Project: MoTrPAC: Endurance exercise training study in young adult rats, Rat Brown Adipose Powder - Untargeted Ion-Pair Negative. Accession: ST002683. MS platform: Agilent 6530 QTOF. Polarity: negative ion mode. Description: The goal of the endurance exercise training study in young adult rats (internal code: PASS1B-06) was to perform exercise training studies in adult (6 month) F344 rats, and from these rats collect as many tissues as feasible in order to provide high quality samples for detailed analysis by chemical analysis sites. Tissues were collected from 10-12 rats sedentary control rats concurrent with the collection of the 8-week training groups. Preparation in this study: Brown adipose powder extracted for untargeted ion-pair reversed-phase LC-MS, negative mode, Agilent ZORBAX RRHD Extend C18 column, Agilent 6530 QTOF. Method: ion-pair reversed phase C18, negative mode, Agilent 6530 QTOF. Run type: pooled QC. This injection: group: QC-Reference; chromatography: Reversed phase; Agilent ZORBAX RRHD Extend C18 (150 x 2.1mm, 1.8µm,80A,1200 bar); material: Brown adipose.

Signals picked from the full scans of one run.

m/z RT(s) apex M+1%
422.057 387 4.5e3 -
395.055 387 3.9e3 -
352.062 387 3.9e3 -
437.022 387 3.8e3 -
458.059 387 3.4e3 -
92.035 387 3.3e3 -
283.041 387 3.0e3 -
186.993 387 2.3e3 -
570.070 387 2.2e3 -
273.987 387 2.0e3 -
534.072 387 1.9e3 -
392.048 387 1.9e3 -
549.035 387 1.8e3 -
471.041 388 3.5e3 28
483.018 388 2.9e3 -
206.961 388 2.7e3 -
426.996 388 2.2e3 -
316.034 388 2.1e3 -
513.027 388 2.1e3 -
411.020 389 6.9e3 18
204.965 389 6.8e3 -
171.027 389 6.8e3 -
441.030 389 4.6e3 21
450.975 389 3.2e3 -
335.033 389 3.0e3 -
401.015 389 2.7e3 -
365.043 389 2.7e3 -
559.005 389 2.2e3 -
338.961 389 2.1e3 -
565.019 389 2.1e3 -
444.960 389 2.1e3 -
252.981 389 2.0e3 -
453.008 390 5.6e3 19
286.969 390 4.3e3 -
446.991 390 2.7e3 -
417.034 390 2.5e3 -
405.002 390 2.3e3 -
499.037 390 2.0e3 -
146.983 391 5.3e3 -
368.972 391 3.9e3 -
535.009 391 3.3e3 -
528.993 391 2.7e3 41
180.920 391 2.7e3 -
532.976 391 1.8e3 -
334.978 392 3.5e3 -
216.853 392 2.7e3 -
526.961 392 2.4e3 -
306.952 392 2.3e3 -
288.964 392 2.1e3 -
458.926 392 1.9e3 -
229.012 393 4.0e3 -
394.963 393 2.2e3 -
276.942 394 4.7e3 -
311.014 394 2.5e3 -
236.947 394 2.2e3 -
490.985 394 2.0e3 -
368.925 394 1.8e3 -
387.025 395 5.6e3 -
440.962 395 3.9e3 -
580.987 395 3.8e3 -
200.955 395 3.8e3 -
347.009 395 3.5e3 -
587.007 395 3.5e3 -
598.958 395 2.9e3 -
258.992 395 2.9e3 -
493.021 395 2.5e3 -
388.958 395 2.3e3 -
210.931 395 2.1e3 -
622.974 395 2.1e3 -
376.926 395 1.9e3 -
289.033 396 7.4e3 -
316.979 396 7.2e3 -
416.979 396 5.1e3 -
400.977 396 3.7e3 -
522.967 396 3.6e3 -
358.947 396 3.6e3 -
287.024 396 2.8e3 -
482.979 396 2.8e3 -
364.968 396 2.7e3 -
192.959 396 2.7e3 -
404.962 396 2.5e3 -
442.966 396 2.5e3 -
445.007 396 2.4e3 -
418.970 396 2.1e3 -
363.013 396 2.1e3 -
321.231 396 2.1e3 -
538.999 396 1.8e3 -
346.297 397 4.5e3 -
323.001 397 3.4e3 -
445.013 397 2.7e3 -
385.000 397 2.6e3 -
408.988 397 1.9e3 -
451.031 397 1.8e3 -
553.072 397 1.8e3 -
283.069 398 7.6e3 -
531.093 398 4.5e3 -
318.975 398 2.9e3 -
282.959 398 2.9e3 -
377.055 398 2.2e3 -
300.009 398 2.0e3 -
94.925 399 6.9e3 -
300.039 399 6.0e3 -
491.114 399 5.8e3 -
337.028 399 3.3e3 -
522.975 399 2.9e3 -
473.085 399 2.8e3 -
419.031 399 2.8e3 -
545.039 399 2.5e3 -
128.950 399 2.3e3 -
437.004 399 2.0e3 -
309.063 399 1.8e3 -
367.089 400 7.5e3 26
525.080 400 7.4e3 -
505.140 400 7.0e3 35
407.173 400 6.5e3 -
225.065 400 6.1e3 -
263.037 400 5.9e3 -
379.045 400 5.6e3 -
587.143 400 5.6e3 34
307.068 400 5.1e3 -
567.067 400 4.5e3 -
315.096 400 4.5e3 -
511.157 400 4.3e3 -
323.040 400 4.3e3 -
343.000 400 4.2e3 -
116.973 400 4.1e3 -
117.929 400 4.1e3 -
319.025 400 3.9e3 -
543.043 400 3.8e3 -
116.051 400 3.7e3 -
485.069 400 3.6e3 -
440.971 400 3.6e3 -
383.051 400 3.5e3 -
409.168 400 3.3e3 -
321.018 400 3.2e3 -
425.042 400 3.1e3 -
669.165 400 2.9e3 -
119.947 400 2.7e3 -
427.033 400 2.4e3 -
114.934 400 2.4e3 -
118.927 400 2.4e3 -
483.092 400 2.1e3 -
651.205 400 2.1e3 -
627.045 400 2.1e3 -
563.094 400 2.0e3 -
667.182 400 1.9e3 -
454.272 400 1.9e3 -
605.113 400 1.9e3 -
603.000 400 1.8e3 -
449.091 401 6.3e3 29
569.106 401 3.0e3 -
523.112 401 2.8e3 -
519.060 401 2.6e3 -
318.982 401 2.6e3 -
465.051 401 2.5e3 -
649.065 401 2.4e3 -
359.008 401 2.4e3 -
661.014 401 2.1e3 -
601.059 401 1.8e3 -
625.092 401 1.8e3 -
545.086 401 1.8e3 -
329.112 402 6.7e3 -
487.102 402 4.4e3 -
405.098 402 4.3e3 -
368.153 402 3.4e3 -
411.115 402 3.0e3 -
469.029 402 2.9e3 -
389.069 402 2.4e3 -
493.114 402 2.2e3 -
424.002 402 1.9e3 -
429.053 402 1.9e3 -
160.999 403 5.2e3 -
467.025 403 3.2e3 -
549.028 403 2.5e3 -
546.988 403 2.3e3 -
582.962 403 2.0e3 -
518.972 403 1.9e3 -
474.967 404 3.5e3 -
419.059 404 2.8e3 -
520.993 404 2.6e3 -
459.038 404 2.2e3 -
438.995 405 6.1e3 -
495.045 405 3.5e3 -
472.936 405 2.9e3 -
412.920 405 1.8e3 -
514.983 406 7.3e3 -
335.012 406 6.8e3 -
382.052 406 6.7e3 -
484.959 406 5.7e3 -
286.949 406 5.7e3 -
422.959 406 5.5e3 -
408.968 406 5.0e3 -
310.924 406 4.7e3 -
390.931 406 4.6e3 -
566.957 406 3.6e3 -
228.965 406 3.5e3 -
596.989 406 3.3e3 -
580.982 406 3.2e3 -
290.965 406 3.2e3 -
358.006 406 2.9e3 -
308.929 406 2.8e3 -
324.942 406 2.7e3 -
574.962 406 2.7e3 -
326.933 406 2.3e3 -
453.013 406 2.3e3 -
384.914 406 2.1e3 -
408.933 406 2.0e3 -
372.961 406 2.0e3 -
486.035 406 2.0e3 -
480.018 406 1.8e3 -
418.962 406 1.8e3 -
472.063 407 7.8e3 49
537.015 407 7.3e3 -
482.102 407 5.7e3 26
494.045 407 5.6e3 -
483.015 407 3.8e3 -
1037.932 407 3.1e3 -
388.933 407 2.9e3 -
464.927 407 2.9e3 -
288.942 407 2.8e3 -
283.020 407 2.6e3 -
318.978 407 2.3e3 -
404.034 407 2.1e3 -
678.978 407 1.9e3 -
592.946 407 1.8e3 -
452.958 407 1.8e3 -
616.954 407 1.8e3 -
477.007 408 7.8e3 -
401.021 408 5.8e3 -
352.956 408 4.8e3 -
402.974 408 2.5e3 -
354.955 408 2.2e3 -
540.986 408 2.1e3 -
444.977 408 1.9e3 -
535.002 408 1.8e3 -
504.083 408 1.8e3 -
426.077 409 7.1e3 25
300.985 409 6.4e3 -
499.054 409 6.0e3 -
319.018 409 5.9e3 -
376.977 409 5.5e3 -
382.988 409 5.1e3 -
354.995 409 4.6e3 -
455.029 409 3.9e3 -
435.021 409 3.5e3 -
344.034 409 3.4e3 -
313.002 409 3.3e3 -
611.040 409 3.2e3 -
496.987 409 2.8e3 -
162.996 409 2.8e3 -
647.062 409 2.6e3 -
603.030 409 2.6e3 -
215.054 409 2.5e3 -
442.977 409 2.4e3 -
539.004 409 2.3e3 -
378.971 409 2.2e3 -
711.044 409 1.8e3 -
349.046 410 7.2e3 -
457.005 410 7.1e3 -
601.139 410 7.0e3 -
160.999 410 7.0e3 -
449.058 410 6.5e3 -
583.031 410 6.1e3 -
619.112 410 5.8e3 -
515.066 410 5.6e3 -
427.014 410 5.6e3 -
467.022 410 5.6e3 -
369.047 410 5.2e3 -
471.039 410 5.0e3 -
549.021 410 4.5e3 -
385.022 410 4.5e3 -
267.046 410 4.4e3 -
549.092 410 4.4e3 -
517.066 410 3.9e3 -
413.055 410 3.8e3 -
287.027 410 3.8e3 -
555.070 410 3.7e3 -
507.038 410 3.4e3 -
411.017 410 3.4e3 -
242.958 410 3.2e3 -
320.968 410 3.1e3 -
448.994 410 3.1e3 -
284.990 410 3.1e3 -
595.087 410 3.0e3 58
174.992 410 3.0e3 -
489.030 410 3.0e3 -
434.349 410 3.0e3 -
587.030 410 2.9e3 -
561.049 410 2.8e3 -
366.994 410 2.8e3 -
409.044 410 2.7e3 -
478.979 410 2.6e3 -
551.093 410 2.6e3 -
368.985 410 2.3e3 -
415.051 410 2.1e3 -
222.997 410 2.1e3 -
1024.042 410 2.0e3 -
552.103 410 2.0e3 -
360.992 410 2.0e3 -
256.975 410 1.9e3 -
220.978 411 5.1e3 -
429.043 411 4.7e3 -
407.035 411 4.2e3 -
323.028 411 4.1e3 -
201.009 411 3.6e3 -
451.052 411 3.4e3 -
507.068 411 2.9e3 -
543.008 411 2.8e3 -
463.041 411 2.6e3 -
194.937 411 2.3e3 -
675.086 411 2.1e3 -
681.101 411 1.9e3 -
574.097 412 5.0e3 -
302.981 412 2.9e3 -
384.982 412 2.8e3 -
429.007 412 2.5e3 -
188.018 412 2.3e3 -
530.073 413 5.4e3 -
476.070 413 4.2e3 -
522.053 413 4.1e3 -
552.054 413 3.2e3 -
442.000 413 2.4e3 -
160.843 414 7.2e3 -
182.825 414 6.8e3 -
344.058 414 6.3e3 -
980.169 414 4.7e3 -
1001.919 414 3.6e3 -
162.841 414 3.6e3 -
999.922 414 3.4e3 -
986.189 414 3.0e3 -
158.845 414 2.8e3 -
669.079 414 2.5e3 -
1024.134 414 2.5e3 53
695.068 414 2.3e3 -
867.083 414 2.1e3 -
510.015 414 2.0e3 -
749.078 414 1.9e3 -
691.061 414 1.8e3 -
325.991 415 7.3e3 -
431.965 415 6.8e3 -
508.030 415 6.6e3 28
427.985 415 6.5e3 -
629.114 415 5.8e3 -
429.969 415 5.7e3 -
407.011 415 4.8e3 -
361.996 415 4.8e3 -
679.104 415 4.6e3 -
1002.152 415 4.3e3 -
363.993 415 2.3e3 -
462.001 415 2.0e3 -
388.006 416 7.2e3 -
165.895 416 6.6e3 -
432.044 416 6.5e3 24
163.897 416 6.1e3 -
166.019 416 5.2e3 -
448.016 416 4.0e3 -
590.031 416 3.5e3 -
514.045 416 2.8e3 -
191.020 416 2.3e3 -
141.915 416 2.2e3 -
379.997 416 1.9e3 -
461.958 416 1.8e3 -
413.036 417 4.9e3 -
391.054 417 4.1e3 -
464.050 417 2.4e3 -
562.028 417 2.2e3 -
465.985 417 2.2e3 -
338.067 417 2.2e3 -
467.976 418 2.5e3 -
480.018 418 2.0e3 -
616.925 419 2.4e3 -
481.987 419 2.3e3 -
483.976 419 2.1e3 -
310.102 419 1.9e3 -
623.972 419 1.9e3 -
288.121 420 3.5e3 -
372.958 420 3.4e3 -
640.950 420 2.4e3 -
446.097 420 2.1e3 -
352.941 420 2.0e3 -
536.964 420 1.8e3 -
219.002 420 1.8e3 -
220.989 420 1.8e3 -
440.968 421 6.3e3 -
368.153 421 3.1e3 -
680.960 421 3.0e3 -
296.973 421 2.6e3 -
454.957 421 2.3e3 -
378.976 421 2.2e3 -
435.955 421 1.8e3 -
276.943 422 4.4e3 -
96.970 422 3.9e3 -
290.957 422 2.9e3 -
399.980 422 2.8e3 -
202.988 422 2.3e3 -
583.964 422 2.0e3 -
216.854 422 2.0e3 -
392.966 423 5.2e3 -
576.930 423 2.7e3 -
534.919 423 2.6e3 -
